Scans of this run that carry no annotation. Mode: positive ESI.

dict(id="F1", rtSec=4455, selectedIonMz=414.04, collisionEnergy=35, x=[252.250,258.022,269.322,271.085,275.128,283.124,297.315,323.857,351.324,353.690,355.394,378.260,395.244,396.237], rel=[15.8,13.6,18.5,68.2,16.8,68.9,25.1,64.5,14.5,19.1,14.6,17.3,100.0,88.0])

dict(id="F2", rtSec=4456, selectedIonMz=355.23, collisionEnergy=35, x=[313.879,337.218], rel=[23.7,100.0])

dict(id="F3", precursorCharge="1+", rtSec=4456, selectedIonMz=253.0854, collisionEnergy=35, x=[128.908,150.969,152.019,166.993,168.853,185.096,197.107,216.997,225.152,232.859,235.052,238.091,239.057], rel=[5.6,100.0,8.4,5.9,4.4,11.6,6.1,6.6,8.4,4.8,24.9,16.2,5.5])

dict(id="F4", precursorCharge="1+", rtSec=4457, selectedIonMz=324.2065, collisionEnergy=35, x=[268.132], rel=[100.0])

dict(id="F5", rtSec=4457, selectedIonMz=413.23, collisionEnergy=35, x=[255.018,257.033,265.205,271.101,273.253,275.730,285.253,297.190,299.057,319.253,325.233,341.279,377.182,395.260], rel=[14.0,13.7,26.5,15.5,13.6,11.0,32.1,11.5,13.2,21.5,24.0,13.5,16.7,100.0])

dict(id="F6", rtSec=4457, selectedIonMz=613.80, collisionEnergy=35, x=[289.196,340.967,391.125,418.382,420.327,460.254,499.375,523.127,531.347,537.843,559.580,578.469,595.354,596.307], rel=[32.9,34.8,31.3,43.8,23.9,54.5,60.3,41.8,50.0,100.0,60.9,44.8,49.1,44.3])

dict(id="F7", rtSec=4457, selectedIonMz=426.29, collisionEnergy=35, x=[129.164,231.179,281.167,283.052,304.238,325.825,355.206,366.435,380.037,384.211,385.318,408.369,409.314], rel=[8.3,13.3,7.2,7.2,15.5,28.8,16.0,7.8,24.1,7.6,5.0,100.0,12.0])

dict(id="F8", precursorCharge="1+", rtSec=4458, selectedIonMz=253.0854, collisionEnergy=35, x=[128.963,145.075,150.981,151.997,179.080,197.104,217.104,225.220,232.065,235.199,238.078], rel=[11.0,4.1,100.0,8.4,4.8,10.3,7.0,19.4,5.0,18.6,16.7])

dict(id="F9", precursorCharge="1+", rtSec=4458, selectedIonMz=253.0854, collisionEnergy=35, x=[109.040,128.975,130.025,151.013,152.034,178.073,179.852,197.009,225.110,226.096,236.197,237.296,238.151,239.143], rel=[6.4,23.3,5.9,100.0,31.3,8.9,6.9,14.2,12.3,10.1,37.6,12.3,32.9,14.4])

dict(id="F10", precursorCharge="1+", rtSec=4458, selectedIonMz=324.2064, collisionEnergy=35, x=[268.203], rel=[100.0])

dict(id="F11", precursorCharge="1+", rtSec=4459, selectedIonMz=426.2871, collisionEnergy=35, x=[162.917,174.159,231.051,281.106,325.188,335.959,352.386,359.219,385.113,397.186,398.487,408.147,409.116,411.164], rel=[7.2,6.1,8.3,6.5,8.4,27.4,10.0,8.9,9.6,5.4,4.7,100.0,30.9,8.4])

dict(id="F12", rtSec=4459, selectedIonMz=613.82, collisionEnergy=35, x=[364.138,369.326,395.336,423.176,445.869,451.307,483.227,522.796,526.035,533.293,553.251,555.173,595.194,596.343], rel=[18.9,36.4,24.6,36.4,49.4,48.3,22.9,22.9,28.4,53.6,35.6,20.8,100.0,25.8])

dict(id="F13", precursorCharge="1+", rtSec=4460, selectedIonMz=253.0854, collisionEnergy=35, x=[103.074,123.001,150.957,152.041,157.122,177.012,182.135,183.153,193.796,197.046,211.057,225.172,235.124,238.109], rel=[8.6,12.8,100.0,4.7,5.6,4.7,7.4,5.2,6.0,7.0,4.9,15.1,39.4,6.6])

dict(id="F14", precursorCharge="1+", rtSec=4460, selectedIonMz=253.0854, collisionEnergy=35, x=[129.090,150.982,151.995,182.180,185.991,218.261,219.066,226.157,230.907,235.251,236.285,237.998,239.098,253.089], rel=[1.8,21.1,3.2,1.4,1.0,1.2,1.4,1.5,1.0,2.1,2.0,2.4,1.3,100.0])

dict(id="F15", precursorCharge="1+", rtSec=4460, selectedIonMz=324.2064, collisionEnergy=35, x=[268.127], rel=[100.0])

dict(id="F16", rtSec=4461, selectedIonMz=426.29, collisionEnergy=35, x=[159.066,235.067,262.020,273.174,321.250,323.318,324.061,336.289,338.069,380.352,396.058,408.467], rel=[18.5,12.9,8.4,18.0,39.8,17.5,15.0,69.1,7.8,12.4,10.5,100.0])

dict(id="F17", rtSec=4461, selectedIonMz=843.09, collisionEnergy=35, x=[239.718,444.569,481.207,529.670,812.833], rel=[50.5,25.6,37.3,13.2,100.0])

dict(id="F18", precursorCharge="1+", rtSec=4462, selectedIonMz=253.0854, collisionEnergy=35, x=[151.068,151.967,157.115,167.039,168.071,177.179,208.124,213.064,224.932,226.053,236.170,237.944,239.180,245.085], rel=[100.0,40.8,6.3,7.7,7.8,6.4,5.6,5.2,20.5,17.2,22.1,14.4,25.0,12.4])

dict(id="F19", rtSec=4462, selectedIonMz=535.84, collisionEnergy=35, x=[187.159,248.209,369.657,373.092,391.370,405.279,422.992,462.780,473.049,489.129,491.540,492.215,517.766,532.246], rel=[21.3,22.3,18.7,23.0,23.2,29.1,22.5,14.6,18.1,20.1,12.0,15.6,100.0,17.2])

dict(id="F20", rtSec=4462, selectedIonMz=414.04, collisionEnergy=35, x=[125.035,213.240,240.238,265.189,268.236,271.102,294.057,301.209,320.260,324.073,339.705,377.417,395.269,396.203], rel=[7.7,6.5,7.6,16.2,8.4,20.1,21.0,6.0,5.6,100.0,5.9,14.1,57.8,20.1])

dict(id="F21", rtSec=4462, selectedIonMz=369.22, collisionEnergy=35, x=[137.093,163.174,208.847,253.098,256.980,263.203,278.870,281.150,283.247,327.333,333.302,337.226,351.317,352.267], rel=[18.1,22.2,21.9,18.9,20.8,26.4,35.8,100.0,36.2,27.3,44.8,36.8,90.7,21.6])

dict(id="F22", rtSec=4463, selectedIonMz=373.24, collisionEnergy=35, x=[201.928,211.036,225.193,227.144,231.026,265.306,279.302,281.181,281.919,283.026,337.216,350.033,355.301,356.338], rel=[8.9,10.8,8.8,7.5,8.7,6.3,24.6,8.8,10.8,29.3,10.4,10.1,100.0,6.4])

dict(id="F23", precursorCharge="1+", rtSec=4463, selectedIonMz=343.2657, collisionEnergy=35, x=[307.344,325.259], rel=[4.1,100.0])

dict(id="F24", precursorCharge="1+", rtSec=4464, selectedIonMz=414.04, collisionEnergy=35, x=[227.275,257.120,265.120,271.080,283.234,285.075,291.198,294.156,312.378,319.218,324.124,325.113,395.308,396.169], rel=[10.0,9.5,11.6,15.2,13.0,17.4,11.0,18.9,8.5,18.9,100.0,11.8,86.2,40.6])

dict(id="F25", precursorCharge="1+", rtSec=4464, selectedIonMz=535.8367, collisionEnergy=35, x=[295.952,349.296,400.302,454.735,517.094], rel=[40.5,83.1,85.6,100.0,20.7])

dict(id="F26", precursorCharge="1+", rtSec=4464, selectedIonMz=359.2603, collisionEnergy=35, x=[251.191,265.214,323.320,341.268], rel=[17.8,8.2,7.3,100.0])

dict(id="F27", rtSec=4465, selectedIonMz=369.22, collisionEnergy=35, x=[167.134,193.124,255.140,267.119,269.214,281.177,283.217,295.028,299.055,323.228,335.130,338.290,341.205,351.235], rel=[11.8,11.7,20.1,12.5,11.0,93.9,13.5,35.7,15.4,15.0,16.7,30.6,16.5,100.0])

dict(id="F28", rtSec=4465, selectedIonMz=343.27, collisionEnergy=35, x=[325.267], rel=[100.0])

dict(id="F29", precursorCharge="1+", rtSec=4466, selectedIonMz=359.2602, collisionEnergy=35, x=[251.289,265.271,269.101,341.302], rel=[22.4,12.6,21.7,100.0])

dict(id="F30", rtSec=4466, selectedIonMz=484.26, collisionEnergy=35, x=[336.293,354.369,362.383], rel=[100.0,4.3,15.7])

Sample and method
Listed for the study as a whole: food metagenome, blank sample
Instrument: LTQ-FT (Thermo Fisher Scientific)
Sample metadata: food: Honey; organism: food metagenome
Data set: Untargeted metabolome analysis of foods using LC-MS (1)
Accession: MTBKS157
